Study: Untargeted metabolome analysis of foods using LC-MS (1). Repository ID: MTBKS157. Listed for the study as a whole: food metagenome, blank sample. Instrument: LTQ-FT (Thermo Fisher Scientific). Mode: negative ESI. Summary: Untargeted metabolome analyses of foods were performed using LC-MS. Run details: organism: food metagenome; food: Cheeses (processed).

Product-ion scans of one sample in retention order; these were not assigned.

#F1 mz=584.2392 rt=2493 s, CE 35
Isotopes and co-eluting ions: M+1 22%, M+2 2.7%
"m/z","I(rel)"
"209.0656","2"
"227.2210","1"
"314.3024","2"
"358.1853","100"
"359.2520","16"
"376.2401","25"
"377.2756","3"
"435.1520","2"
"566.1751","3"
"567.3300","1"

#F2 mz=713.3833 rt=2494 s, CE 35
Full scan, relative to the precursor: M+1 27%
"m/z","I(rel)"
"323.2300","8"
"337.1393","3"
"340.2892","8"
"354.3708","2"
"372.2226","6"
"468.3105","100"
"469.2180","2"
"486.4686","8"
"566.4329","3"
"582.2789","3"
"583.4265","2"
"678.3925","2"
"695.3437","18"
"696.4655","21"

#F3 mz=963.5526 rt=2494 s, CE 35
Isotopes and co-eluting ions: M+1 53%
"m/z","I(rel)"
"875.6160","13"
"919.5538","100"

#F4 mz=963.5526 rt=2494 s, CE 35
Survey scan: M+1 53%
"m/z","I(rel)"
"875.5817","10"
"876.5724","6"
"919.5901","100"
"920.5306","45"
"945.5024","1"

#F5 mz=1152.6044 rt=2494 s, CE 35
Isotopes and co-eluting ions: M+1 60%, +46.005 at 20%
"m/z","I(rel)"
"369.3291","3"
"505.3355","7"
"720.4546","4"
"764.4927","4"
"833.5153","4"
"977.6982","5"
"979.6820","4"
"996.5319","5"
"1004.5725","4"
"1021.5569","26"
"1092.5737","3"
"1110.6409","46"
"1134.7385","18"
"1135.6155","100"

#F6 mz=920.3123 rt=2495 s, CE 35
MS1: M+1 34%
"m/z","I(rel)"
"374.3524","2"
"493.3197","2"
"518.3015","2"
"562.3971","4"
"760.4197","4"
"778.4736","11"
"786.3234","2"
"792.4840","1"
"804.3455","13"
"822.4277","100"
"875.6057","5"
"876.5941","11"
"901.6575","3"
"902.5120","4"

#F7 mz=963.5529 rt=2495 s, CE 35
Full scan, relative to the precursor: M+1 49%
"m/z","I(rel)"
"875.6277","10"
"876.7450","6"
"919.5630","100"
"920.5425","46"
"945.5723","1"

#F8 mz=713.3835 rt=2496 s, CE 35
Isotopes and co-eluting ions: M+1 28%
"m/z","I(rel)"
"226.1819","2"
"243.2126","2"
"323.2120","7"
"337.2984","3"
"340.3099","9"
"372.3416","5"
"451.3149","3"
"468.3317","100"
"486.3186","10"
"566.3088","2"
"582.3945","2"
"678.3235","2"
"695.4478","17"
"696.3913","21"

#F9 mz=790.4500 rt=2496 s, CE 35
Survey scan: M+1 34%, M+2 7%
"m/z","I(rel)"
"546.4932","1"
"565.4403","100"
"626.4133","1"
"643.5078","2"
"644.6328","2"
"662.4600","26"
"729.5075","2"
"771.4937","11"
"772.5345","24"
"773.4834","7"

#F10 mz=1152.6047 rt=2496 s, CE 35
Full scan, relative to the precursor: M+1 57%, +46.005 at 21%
"m/z","I(rel)"
"369.2672","4"
"505.4156","8"
"720.4403","5"
"764.4709","4"
"833.5149","5"
"977.5260","7"
"979.5459","5"
"996.5752","6"
"1004.4530","5"
"1021.5178","31"
"1110.5992","55"
"1117.4680","4"
"1134.7864","19"
"1135.5938","100"

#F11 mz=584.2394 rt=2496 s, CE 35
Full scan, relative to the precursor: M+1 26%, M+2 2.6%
"m/z","I(rel)"
"209.0202","2"
"227.1777","2"
"314.2455","2"
"358.2022","100"
"359.2925","16"
"376.2036","25"
"377.2893","4"
"435.3707","3"
"504.3593","2"
"566.2163","2"
"567.3514","1"

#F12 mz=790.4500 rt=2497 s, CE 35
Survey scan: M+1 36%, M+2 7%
"m/z","I(rel)"
"565.4402","100"
"643.3997","1"
"662.4506","24"
"729.4156","1"
"771.4904","7"
"772.5056","19"
"773.4854","6"

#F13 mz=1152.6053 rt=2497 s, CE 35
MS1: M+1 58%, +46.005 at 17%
"m/z","I(rel)"
"369.3149","7"
"505.3420","8"
"720.5012","4"
"781.5611","4"
"833.4359","3"
"977.5514","7"
"979.5543","5"
"996.5341","9"
"1004.5364","5"
"1021.5347","26"
"1110.6028","55"
"1117.6086","3"
"1134.8044","19"
"1135.5947","100"

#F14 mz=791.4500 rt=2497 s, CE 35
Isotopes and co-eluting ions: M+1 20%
"m/z","I(rel)"
"565.4379","100"
"566.4822","36"
"645.4373","1"
"662.4877","24"
"663.5080","9"
"729.5701","1"
"772.5236","17"
"773.5087","13"
"774.4110","3"

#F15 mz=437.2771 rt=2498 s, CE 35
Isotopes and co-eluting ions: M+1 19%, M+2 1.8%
"m/z","I(rel)"
"130.0511","1"
"183.1109","11"
"209.1451","10"
"227.1083","100"
"324.1773","4"
"419.3605","2"

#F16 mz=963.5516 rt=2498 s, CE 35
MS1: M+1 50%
"m/z","I(rel)"
"710.4943","1"
"876.5097","12"
"877.7056","3"
"919.9136","10"
"920.5967","100"
"921.5145","28"
"946.5834","1"

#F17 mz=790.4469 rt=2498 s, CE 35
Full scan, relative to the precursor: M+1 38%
"m/z","I(rel)"
"565.4443","100"
"662.4772","27"
"729.5144","1"
"771.6859","6"
"772.5687","17"
"773.4501","4"

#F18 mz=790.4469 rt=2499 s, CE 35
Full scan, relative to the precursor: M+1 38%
"m/z","I(rel)"
"565.4724","100"
"566.4694","35"
"662.4858","25"
"663.4455","12"
"729.6260","2"
"772.5126","15"
"773.4988","14"
"774.5452","3"

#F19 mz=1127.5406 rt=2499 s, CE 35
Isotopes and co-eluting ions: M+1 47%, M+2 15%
"m/z","I(rel)"
"513.4181","5"
"624.4041","9"
"642.4495","17"
"721.3350","5"
"739.4391","28"
"823.5842","10"
"849.4008","10"
"867.4923","100"
"901.4567","20"
"996.5398","5"
"998.5566","14"
"1092.5710","7"
"1109.5217","82"
"1110.5024","29"

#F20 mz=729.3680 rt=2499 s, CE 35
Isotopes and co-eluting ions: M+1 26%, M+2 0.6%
"m/z","I(rel)"
"223.0786","3"
"241.0780","8"
"340.1794","22"
"352.1924","6"
"370.2302","11"
"469.3798","3"
"501.4480","3"
"582.3173","2"
"600.4639","2"
"667.5223","2"
"675.4266","3"
"688.5879","3"
"693.4322","18"
"711.3851","100"

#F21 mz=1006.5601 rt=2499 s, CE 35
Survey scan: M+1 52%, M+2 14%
"m/z","I(rel)"
"418.4055","2"
"436.3090","14"
"533.3904","6"
"551.4833","10"
"695.4775","3"
"792.5177","7"
"793.5518","6"
"810.6082","23"
"873.6239","2"
"891.5836","41"
"945.4724","2"
"970.6113","6"
"988.5870","100"
"989.6506","10"

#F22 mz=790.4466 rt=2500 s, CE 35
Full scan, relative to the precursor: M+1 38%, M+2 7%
"m/z","I(rel)"
"227.0928","1"
"565.4714","100"
"566.5540","32"
"662.4334","23"
"663.4825","9"
"772.4962","14"
"773.4935","12"
"774.6084","2"

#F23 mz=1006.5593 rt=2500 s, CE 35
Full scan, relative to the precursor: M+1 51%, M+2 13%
"m/z","I(rel)"
"436.3147","14"
"533.3252","7"
"551.4336","9"
"682.4896","2"
"695.4620","3"
"792.5491","7"
"793.5934","5"
"810.4974","23"
"873.5540","2"
"891.5743","43"
"970.5503","5"
"971.4535","2"
"988.5552","100"
"989.5581","16"

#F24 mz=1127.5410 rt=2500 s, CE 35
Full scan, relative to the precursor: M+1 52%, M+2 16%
"m/z","I(rel)"
"513.4034","6"
"624.4986","8"
"642.4503","17"
"721.4120","6"
"739.4370","23"
"757.5334","5"
"823.5850","9"
"849.4410","12"
"867.4540","100"
"901.4329","18"
"998.6377","15"
"1092.4509","7"
"1109.5469","82"
"1110.5691","26"

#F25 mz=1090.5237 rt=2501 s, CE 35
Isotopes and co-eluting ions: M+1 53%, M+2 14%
"m/z","I(rel)"
"842.5065","3"
"886.5262","3"
"954.5024","6"
"980.5900","4"
"984.5269","4"
"985.4734","3"
"992.5651","9"
"998.4890","22"
"1002.4969","19"
"1024.5198","4"
"1028.5438","23"
"1042.4574","35"
"1046.4872","100"
"1072.5310","24"

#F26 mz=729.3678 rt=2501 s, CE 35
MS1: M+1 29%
"m/z","I(rel)"
"223.1336","4"
"241.1226","9"
"296.1941","3"
"340.2211","25"
"352.1814","9"
"370.2914","11"
"468.4072","3"
"469.3857","4"
"501.3437","3"
"582.3166","5"
"600.4239","2"
"667.5418","4"
"693.5064","16"
"711.3878","100"

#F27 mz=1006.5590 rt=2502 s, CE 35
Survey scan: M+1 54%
"m/z","I(rel)"
"436.3337","15"
"533.2743","7"
"551.4608","9"
"682.4750","2"
"695.4467","2"
"792.4810","9"
"793.4739","5"
"810.4993","24"
"873.5190","3"
"891.5691","45"
"945.6733","1"
"970.5796","3"
"988.5511","100"
"989.5637","14"

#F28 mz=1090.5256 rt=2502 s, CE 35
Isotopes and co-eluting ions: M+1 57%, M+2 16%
"m/z","I(rel)"
"886.5321","3"
"954.5967","5"
"980.3876","5"
"984.4827","4"
"985.3917","3"
"992.5159","8"
"998.5068","22"
"1002.4983","16"
"1024.4594","5"
"1028.5471","21"
"1042.4731","39"
"1046.4677","100"
"1060.5425","4"
"1072.6031","24"

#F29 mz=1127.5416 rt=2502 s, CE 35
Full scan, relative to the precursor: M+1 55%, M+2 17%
"m/z","I(rel)"
"624.4200","8"
"642.3734","23"
"721.4748","6"
"739.4348","26"
"757.5105","5"
"823.4661","12"
"849.5117","12"
"867.4640","100"
"901.4539","17"
"996.3710","5"
"998.5282","20"
"1092.4431","7"
"1109.5486","87"
"1110.5728","26"

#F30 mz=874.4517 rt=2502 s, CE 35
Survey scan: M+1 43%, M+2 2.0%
"m/z","I(rel)"
"786.4539","24"
"812.5087","2"
"824.8029","2"
"830.4100","100"
"856.5046","1"

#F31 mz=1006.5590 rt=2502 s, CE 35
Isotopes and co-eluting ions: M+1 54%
"m/z","I(rel)"
"436.3564","16"
"533.3141","8"
"551.3793","13"
"792.6129","10"
"793.5398","10"
"810.5647","30"
"811.5116","12"
"891.6263","45"
"892.6296","29"
"970.5728","5"
"971.5562","5"
"988.5792","100"
"989.5697","87"
"990.5321","13"

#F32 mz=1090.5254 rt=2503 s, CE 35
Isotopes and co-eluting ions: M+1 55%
"m/z","I(rel)"
"886.6132","3"
"941.5735","3"
"954.5836","3"
"980.4092","6"
"984.4952","4"
"985.4695","3"
"992.5125","6"
"998.5087","21"
"1002.5522","16"
"1024.4666","6"
"1028.5867","23"
"1042.5198","38"
"1046.5188","100"
"1072.4763","26"

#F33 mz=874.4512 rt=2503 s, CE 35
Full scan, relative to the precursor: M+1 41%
"m/z","I(rel)"
"786.5688","26"
"812.4328","2"
"824.6871","2"
"830.4266","100"
"856.4786","2"

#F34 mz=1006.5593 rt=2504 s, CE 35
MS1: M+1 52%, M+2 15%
"m/z","I(rel)"
"436.3362","16"
"437.3123","6"
"533.3390","8"
"551.4205","14"
"792.5310","9"
"793.5715","11"
"810.5693","28"
"811.6379","13"
"891.6047","38"
"892.5857","31"
"971.5104","4"
"988.6162","100"
"989.5747","82"
"990.5227","9"

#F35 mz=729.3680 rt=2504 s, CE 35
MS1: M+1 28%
"m/z","I(rel)"
"223.1926","2"
"241.1610","7"
"340.1864","26"
"352.2151","7"
"370.1882","15"
"468.5417","2"
"469.1989","3"
"501.2924","3"
"582.4002","3"
"600.4530","2"
"667.4348","2"
"688.9352","2"
"693.4830","19"
"711.3779","100"

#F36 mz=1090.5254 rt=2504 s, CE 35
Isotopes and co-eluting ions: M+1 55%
"m/z","I(rel)"
"985.4558","10"
"993.4219","7"
"998.4849","22"
"999.5493","20"
"1002.5056","18"
"1003.5076","15"
"1028.4608","24"
"1029.5029","21"
"1042.4907","40"
"1043.5339","38"
"1046.4677","100"
"1047.5073","95"
"1072.4822","32"
"1073.5435","22"

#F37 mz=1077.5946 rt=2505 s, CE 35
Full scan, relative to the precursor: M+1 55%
"m/z","I(rel)"
"989.6700","17"
"1015.6716","1"
"1033.5300","100"
"1059.4985","1"

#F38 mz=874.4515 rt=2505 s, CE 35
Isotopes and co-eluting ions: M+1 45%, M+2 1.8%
"m/z","I(rel)"
"582.3945","1"
"626.3162","1"
"786.4782","27"
"812.5259","1"
"824.7287","2"
"830.4332","100"
"856.4921","2"

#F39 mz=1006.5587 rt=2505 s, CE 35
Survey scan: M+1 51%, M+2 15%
"m/z","I(rel)"
"436.3445","13"
"437.3376","5"
"533.2861","6"
"551.3833","9"
"552.3073","5"
"792.4784","6"
"793.5109","10"
"810.4927","23"
"811.5874","16"
"891.6526","35"
"892.6260","29"
"988.5823","70"
"989.5365","100"
"990.5439","13"

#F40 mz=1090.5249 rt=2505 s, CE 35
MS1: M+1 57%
"m/z","I(rel)"
"985.5540","6"
"993.5203","6"
"998.5278","20"
"999.4731","20"
"1002.4927","15"
"1003.5375","17"
"1028.4679","22"
"1029.5333","19"
"1042.5007","36"
"1043.5354","35"
"1046.5071","100"
"1047.5781","96"
"1072.4250","23"
"1073.5726","26"

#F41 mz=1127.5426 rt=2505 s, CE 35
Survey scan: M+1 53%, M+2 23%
"m/z","I(rel)"
"642.4656","17"
"739.3298","30"
"740.4620","11"
"823.4709","12"
"849.3954","10"
"867.4236","100"
"868.4460","40"
"901.4891","20"
"902.5930","8"
"998.5624","14"
"1092.4709","9"
"1109.5569","84"
"1110.5281","62"
"1111.5333","11"

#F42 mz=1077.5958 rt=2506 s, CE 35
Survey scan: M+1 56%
"m/z","I(rel)"
"989.5698","18"
"1015.6335","1"
"1016.6853","1"
"1033.5427","100"

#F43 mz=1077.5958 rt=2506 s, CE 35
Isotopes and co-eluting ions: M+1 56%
"m/z","I(rel)"
"989.6514","15"
"990.6654","11"
"1016.5775","2"
"1033.5864","100"
"1034.5494","67"
"1059.5562","1"
"1060.6394","2"

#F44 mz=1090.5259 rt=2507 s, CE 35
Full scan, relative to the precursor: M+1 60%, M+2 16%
"m/z","I(rel)"
"985.4780","7"
"993.5756","6"
"998.5168","17"
"999.4904","17"
"1002.5094","17"
"1003.5631","13"
"1028.4841","18"
"1029.5769","15"
"1042.4854","35"
"1043.5150","25"
"1046.4745","100"
"1047.4967","78"
"1072.4639","26"
"1073.4861","20"

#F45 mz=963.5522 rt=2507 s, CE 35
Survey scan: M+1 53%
"m/z","I(rel)"
"875.7921","2"
"876.6642","9"
"877.6520","3"
"920.5356","100"
"921.5147","29"
"946.5251","1"

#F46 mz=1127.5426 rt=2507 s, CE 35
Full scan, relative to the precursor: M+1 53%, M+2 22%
"m/z","I(rel)"
"642.4200","22"
"739.4722","25"
"740.4414","12"
"823.4489","9"
"849.4025","10"
"850.3837","9"
"867.4812","100"
"868.4547","41"
"901.5074","16"
"902.4845","9"
"998.5948","14"
"1109.5562","74"
"1110.5526","65"
"1111.4739","15"

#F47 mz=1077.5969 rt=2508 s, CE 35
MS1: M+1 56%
"m/z","I(rel)"
"989.6475","16"
"1033.5868","100"

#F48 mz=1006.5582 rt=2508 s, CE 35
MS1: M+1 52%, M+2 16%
"m/z","I(rel)"
"436.3303","7"
"437.3208","7"
"551.3313","5"
"552.3745","8"
"793.5372","8"
"794.4955","7"
"810.7197","6"
"811.5225","21"
"812.5634","6"
"891.6912","7"
"892.6179","35"
"893.6063","15"
"989.5879","100"
"990.5581","52"

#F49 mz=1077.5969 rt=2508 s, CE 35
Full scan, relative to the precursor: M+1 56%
"m/z","I(rel)"
"989.6528","14"
"990.6201","12"
"1015.6274","1"
"1016.6465","2"
"1033.5951","100"
"1034.5582","72"
"1059.5482","1"
"1060.5720","1"

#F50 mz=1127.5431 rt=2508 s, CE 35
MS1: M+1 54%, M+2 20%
"m/z","I(rel)"
"642.4377","20"
"739.4235","27"
"740.4742","9"
"849.4150","10"
"850.4330","8"
"867.4513","100"
"868.5448","40"
"901.4667","17"
"902.4774","8"
"998.5137","17"
"1092.4854","9"
"1109.5334","74"
"1110.5244","72"
"1111.5839","17"

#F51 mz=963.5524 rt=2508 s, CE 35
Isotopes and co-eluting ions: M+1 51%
"m/z","I(rel)"
"875.7505","1"
"876.6264","10"
"877.6927","3"
"920.5338","100"
"921.5323","26"

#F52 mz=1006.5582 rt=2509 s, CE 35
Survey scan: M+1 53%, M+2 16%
"m/z","I(rel)"
"436.3095","8"
"437.3317","8"
"551.3541","7"
"552.3508","8"
"793.5419","8"
"794.5051","8"
"810.5792","7"
"811.5303","25"
"812.6499","9"
"892.4989","46"
"893.6669","22"
"989.5941","100"
"990.5820","80"
"991.5283","9"

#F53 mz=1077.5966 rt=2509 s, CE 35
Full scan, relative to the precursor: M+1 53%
"m/z","I(rel)"
"989.6472","15"
"990.5811","16"
"1015.8453","1"
"1016.6326","1"
"1033.5851","93"
"1034.5557","100"
"1060.0051","2"
"1060.7108","1"
"1061.6121","1"

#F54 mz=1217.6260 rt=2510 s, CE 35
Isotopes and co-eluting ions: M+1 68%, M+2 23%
"m/z","I(rel)"
"541.3229","3"
"559.4507","4"
"577.4219","2"
"656.5095","2"
"674.4905","2"
"803.5306","3"
"902.6420","3"
"942.4934","3"
"960.6163","3"
"1026.6150","3"
"1070.5718","37"
"1088.5968","100"
"1199.0181","2"
"1199.6562","40"

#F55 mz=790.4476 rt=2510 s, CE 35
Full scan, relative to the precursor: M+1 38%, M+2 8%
"m/z","I(rel)"
"565.4938","36"
"566.4758","100"
"567.5580","41"
"576.3888","1"
"646.4393","1"
"662.4645","5"
"663.4631","27"
"664.5073","15"
"730.4924","1"
"773.5125","20"
"774.4984","18"
"775.5453","4"

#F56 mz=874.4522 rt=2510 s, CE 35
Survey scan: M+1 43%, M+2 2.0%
"m/z","I(rel)"
"626.3406","1"
"786.5269","21"
"787.4811","12"
"812.4688","1"
"830.4567","100"
"831.4358","50"
"856.4335","1"
"857.4117","1"

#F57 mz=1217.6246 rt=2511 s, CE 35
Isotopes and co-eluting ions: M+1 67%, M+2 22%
"m/z","I(rel)"
"448.4478","2"
"541.3861","3"
"559.3383","5"
"577.4366","2"
"674.4941","3"
"803.5684","4"
"902.5782","3"
"942.4685","3"
"960.7385","3"
"1026.6663","2"
"1070.6417","35"
"1088.5814","100"
"1199.1389","5"
"1199.7395","36"

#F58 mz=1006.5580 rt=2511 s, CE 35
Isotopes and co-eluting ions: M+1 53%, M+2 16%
"m/z","I(rel)"
"436.3467","6"
"437.3571","8"
"552.4103","7"
"793.5537","8"
"794.4781","8"
"810.7144","8"
"811.5303","20"
"812.6096","7"
"891.7986","8"
"892.6416","37"
"893.6270","16"
"989.6122","100"
"990.5430","57"
"991.5004","6"

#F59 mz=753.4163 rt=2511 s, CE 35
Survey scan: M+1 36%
"m/z","I(rel)"
"241.2136","3"
"266.2319","6"
"340.2329","100"
"358.2244","6"
"394.3157","3"
"411.3408","23"
"412.3037","5"
"540.4166","3"
"578.3672","7"
"583.4516","37"
"622.3032","16"
"691.5395","4"
"735.4380","21"
"736.4554","8"

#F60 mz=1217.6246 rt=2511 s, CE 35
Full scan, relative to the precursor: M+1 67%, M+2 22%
"m/z","I(rel)"
"541.3901","3"
"559.3724","4"
"577.4131","3"
"674.4673","3"
"803.5237","6"
"902.5314","3"
"960.5365","4"
"1026.6228","3"
"1070.5823","38"
"1071.7146","21"
"1088.6163","100"
"1089.5872","51"
"1199.5975","44"
"1200.5670","28"

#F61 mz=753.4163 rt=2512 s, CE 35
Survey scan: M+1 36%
"m/z","I(rel)"
"266.1388","6"
"340.2444","100"
"341.3326","28"
"358.3107","6"
"394.3412","5"
"411.3246","22"
"412.3691","9"
"578.3639","5"
"583.4351","39"
"584.3914","19"
"622.3109","14"
"623.3209","7"
"735.4154","21"
"736.4180","19"

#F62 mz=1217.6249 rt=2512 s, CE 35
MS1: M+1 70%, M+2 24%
"m/z","I(rel)"
"448.3854","1"
"541.3649","2"
"559.3818","5"
"577.4368","2"
"656.4491","2"
"674.4926","4"
"803.6080","4"
"902.6136","3"
"942.4871","3"
"960.5259","5"
"1026.7068","3"
"1070.6196","32"
"1088.5822","100"
"1199.6042","43"

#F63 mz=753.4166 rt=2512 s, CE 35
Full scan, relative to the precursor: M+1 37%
"m/z","I(rel)"
"241.2160","6"
"266.2355","5"
"296.2386","3"
"340.2440","100"
"358.2621","5"
"394.3223","3"
"411.3312","20"
"540.4240","4"
"578.4277","5"
"583.3909","43"
"622.2971","17"
"691.4387","4"
"735.4348","22"
"736.4986","10"

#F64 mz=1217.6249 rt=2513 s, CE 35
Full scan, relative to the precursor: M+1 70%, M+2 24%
"m/z","I(rel)"
"541.3495","3"
"559.3763","3"
"577.3338","2"
"674.4660","3"
"803.5992","3"
"902.5967","2"
"942.4816","3"
"960.5076","4"
"1070.5503","31"
"1071.6531","16"
"1088.6274","100"
"1089.6078","51"
"1199.5854","38"
"1200.6852","21"

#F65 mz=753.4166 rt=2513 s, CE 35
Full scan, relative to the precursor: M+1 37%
"m/z","I(rel)"
"241.1525","4"
"266.1433","6"
"340.2700","100"
"341.3394","16"
"411.3307","21"
"412.2929","8"
"578.3777","5"
"583.4440","38"
"584.3946","10"
"622.3027","14"
"623.4025","6"
"691.4582","4"
"735.3946","20"
"736.4099","17"

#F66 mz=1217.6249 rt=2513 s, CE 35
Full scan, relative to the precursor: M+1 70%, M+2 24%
"m/z","I(rel)"
"559.3449","3"
"560.3450","4"
"804.5175","3"
"943.4928","3"
"961.5743","3"
"1027.5909","3"
"1071.1074","13"
"1071.7253","27"
"1072.6699","12"
"1088.7976","19"
"1089.5997","100"
"1090.6221","34"
"1200.5957","52"
"1201.6101","16"

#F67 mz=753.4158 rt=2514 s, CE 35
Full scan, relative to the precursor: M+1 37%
"m/z","I(rel)"
"227.1556","3"
"241.1661","4"
"266.1485","6"
"340.2473","100"
"358.2837","6"
"366.2139","3"
"411.2864","23"
"412.2718","3"
"578.4547","6"
"583.4413","36"
"622.3669","17"
"691.5046","5"
"735.3932","20"
"736.4439","8"

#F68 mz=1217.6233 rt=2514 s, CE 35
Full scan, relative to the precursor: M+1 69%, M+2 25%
"m/z","I(rel)"
"541.4255","3"
"559.4299","4"
"577.4802","2"
"674.4327","4"
"803.4606","4"
"942.4347","3"
"960.5437","3"
"1026.5776","2"
"1070.5332","28"
"1071.5718","18"
"1088.6520","100"
"1089.6027","50"
"1199.6316","39"
"1200.5979","21"

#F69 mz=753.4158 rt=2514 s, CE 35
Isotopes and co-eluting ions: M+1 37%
"m/z","I(rel)"
"266.2335","5"
"340.2672","100"
"341.3790","15"
"358.2798","5"
"394.3250","4"
"411.2965","22"
"412.3787","6"
"578.4274","4"
"583.3800","36"
"584.4017","9"
"622.3190","17"
"623.4758","5"
"735.4225","23"
"736.4412","15"

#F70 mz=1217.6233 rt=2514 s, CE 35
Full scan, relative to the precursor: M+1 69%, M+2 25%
"m/z","I(rel)"
"559.4298","3"
"560.4257","2"
"804.5593","3"
"903.5496","2"
"943.5234","3"
"961.6416","3"
"1071.0070","11"
"1071.6704","29"
"1072.6908","10"
"1088.8458","19"
"1089.6809","100"
"1090.5942","33"
"1200.6150","48"
"1201.5874","13"

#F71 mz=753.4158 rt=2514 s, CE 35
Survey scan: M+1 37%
"m/z","I(rel)"
"266.2536","6"
"340.2977","100"
"341.2576","76"
"342.1906","14"
"394.0844","7"
"411.3055","13"
"412.3082","22"
"579.4555","9"
"583.4473","14"
"584.4098","45"
"585.4725","12"
"623.3701","23"
"736.4009","34"
"737.3891","28"

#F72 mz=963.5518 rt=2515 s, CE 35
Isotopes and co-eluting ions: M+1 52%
"m/z","I(rel)"
"709.5455","1"
"875.5853","13"
"919.5428","100"
"945.5551","1"

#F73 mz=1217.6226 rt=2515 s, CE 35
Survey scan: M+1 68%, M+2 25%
"m/z","I(rel)"
"559.4066","4"
"560.3557","2"
"804.4250","3"
"903.6045","3"
"943.4633","3"
"961.5173","5"
"1070.8530","7"
"1071.6440","31"
"1072.6810","10"
"1088.7660","15"
"1089.6110","100"
"1090.6770","33"
"1200.5732","44"
"1201.5481","16"

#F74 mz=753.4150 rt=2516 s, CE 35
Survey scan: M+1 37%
"m/z","I(rel)"
"340.2703","86"
"341.2457","100"
"342.3553","26"
"411.2678","22"
"412.3724","26"
"413.3790","13"
"583.4758","14"
"584.4144","43"
"585.4297","20"
"623.3370","24"
"624.4467","8"
"736.5022","38"
"737.4581","30"
"738.4647","10"

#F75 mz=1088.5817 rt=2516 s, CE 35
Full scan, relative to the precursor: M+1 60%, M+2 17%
"m/z","I(rel)"
"431.3157","3"
"448.3416","3"
"460.3677","3"
"528.5093","1"
"559.3701","29"
"656.4559","7"
"674.4084","10"
"885.5348","1"
"898.5758","1"
"900.6305","1"
"918.6538","5"
"942.4764","3"
"1026.5829","6"
"1070.6343","100"

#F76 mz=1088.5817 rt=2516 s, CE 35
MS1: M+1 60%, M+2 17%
"m/z","I(rel)"
"448.3232","5"
"559.4094","39"
"560.4835","13"
"656.5065","8"
"674.4281","14"
"675.5011","6"
"918.5240","7"
"919.5547","4"
"942.6519","4"
"943.6295","4"
"1026.5408","6"
"1027.7126","4"
"1070.5546","100"
"1071.6652","96"

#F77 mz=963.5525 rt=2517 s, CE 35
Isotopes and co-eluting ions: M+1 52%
"m/z","I(rel)"
"875.6175","13"
"919.5886","100"
"945.6027","1"

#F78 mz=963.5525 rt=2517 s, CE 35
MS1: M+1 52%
"m/z","I(rel)"
"753.5466","1"
"875.6101","11"
"876.6882","6"
"919.5811","100"
"920.5320","46"
"945.5664","1"

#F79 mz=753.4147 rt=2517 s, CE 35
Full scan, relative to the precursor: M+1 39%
"m/z","I(rel)"
"266.1693","7"
"340.2597","100"
"341.2355","94"
"342.2368","17"
"411.3339","24"
"412.3019","23"
"413.3196","8"
"583.4278","14"
"584.4244","56"
"585.5193","15"
"623.3322","26"
"624.4171","7"
"736.4404","46"
"737.4380","23"

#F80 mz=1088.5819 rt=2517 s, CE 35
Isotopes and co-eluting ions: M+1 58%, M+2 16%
"m/z","I(rel)"
"431.2880","2"
"448.3938","3"
"460.3624","2"
"559.4321","27"
"656.4748","6"
"674.4927","11"
"755.5388","2"
"898.6187","2"
"900.5985","1"
"918.5071","5"
"942.5259","5"
"960.7024","2"
"1026.5469","6"
"1070.5461","100"

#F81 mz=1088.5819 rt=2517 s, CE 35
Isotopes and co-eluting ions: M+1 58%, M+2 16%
"m/z","I(rel)"
"431.3840","3"
"448.3868","4"
"559.4135","34"
"560.4498","10"
"656.4612","6"
"674.4471","14"
"675.5698","5"
"918.6177","7"
"942.4358","5"
"943.4518","3"
"1026.6476","5"
"1027.6931","4"
"1070.5845","100"
"1071.5497","58"

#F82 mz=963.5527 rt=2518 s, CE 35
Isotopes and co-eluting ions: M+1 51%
"m/z","I(rel)"
"875.5596","12"
"919.5580","100"

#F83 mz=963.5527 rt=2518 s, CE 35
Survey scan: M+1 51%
"m/z","I(rel)"
"875.6102","11"
"876.6669","6"
"919.5771","100"
"920.5356","49"

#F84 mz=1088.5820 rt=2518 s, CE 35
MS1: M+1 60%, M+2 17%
"m/z","I(rel)"
"431.2742","3"
"448.2559","4"
"460.3632","3"
"528.4553","1"
"557.3263","2"
"559.3751","31"
"656.4833","7"
"674.3972","12"
"918.6029","5"
"942.4373","5"
"960.6985","2"
"1013.4871","2"
"1026.5950","6"
"1070.5503","100"

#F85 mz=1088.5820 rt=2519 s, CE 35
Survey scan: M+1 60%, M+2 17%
"m/z","I(rel)"
"431.4143","3"
"448.4628","4"
"460.3187","3"
"559.4128","38"
"560.4440","10"
"656.5380","7"
"674.4581","14"
"675.4802","5"
"918.5070","5"
"942.5221","6"
"1026.6016","7"
"1027.6917","3"
"1070.5981","100"
"1071.5746","62"

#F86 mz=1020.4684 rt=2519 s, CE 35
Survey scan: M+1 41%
"m/z","I(rel)"
"638.5018","3"
"651.3217","2"
"669.3098","6"
"698.4119","2"
"721.5667","4"
"726.4178","48"
"775.4098","2"
"791.3947","2"
"824.4348","100"
"904.4482","3"
"922.4636","69"
"932.7498","10"
"976.6292","44"
"1002.5304","22"

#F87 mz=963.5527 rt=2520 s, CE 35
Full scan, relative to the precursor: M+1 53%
"m/z","I(rel)"
"709.5315","1"
"753.4405","1"
"875.5484","11"
"876.6506","6"
"919.5519","100"
"920.5406","49"

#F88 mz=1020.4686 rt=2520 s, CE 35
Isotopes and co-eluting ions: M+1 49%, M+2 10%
"m/z","I(rel)"
"593.5898","1"
"651.4360","1"
"669.3983","6"
"708.3748","2"
"726.4001","37"
"806.4813","1"
"824.3624","100"
"878.5649","2"
"904.5076","6"
"922.4730","65"
"932.5481","6"
"976.6160","28"
"1002.5458","9"

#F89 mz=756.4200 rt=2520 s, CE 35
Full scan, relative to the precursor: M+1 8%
"m/z","I(rel)"
"340.3367","90"
"341.3246","100"
"342.2552","63"
"411.3752","16"
"412.3721","23"
"413.3499","23"
"583.7240","13"
"584.5771","28"
"585.4329","52"
"586.4974","13"
"623.4749","11"
"624.4036","20"
"737.4026","49"
"738.4022","30"

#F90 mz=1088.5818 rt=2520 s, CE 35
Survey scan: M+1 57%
"m/z","I(rel)"
"559.3749","14"
"560.3700","17"
"561.4609","4"
"657.5027","6"
"674.3856","5"
"675.4841","11"
"919.4880","5"
"943.5123","4"
"1027.7178","6"
"1028.7578","4"
"1042.5521","3"
"1046.5518","7"
"1071.5599","100"
"1072.5726","45"

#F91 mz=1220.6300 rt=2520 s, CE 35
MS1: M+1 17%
"m/z","I(rel)"
"560.3976","2"
"904.5372","2"
"944.5459","3"
"962.5945","3"
"1028.6296","3"
"1071.6006","7"
"1072.6243","35"
"1073.7034","8"
"1088.8337","5"
"1089.7732","21"
"1090.6061","100"
"1091.7307","22"
"1201.5616","50"
"1202.6437","13"
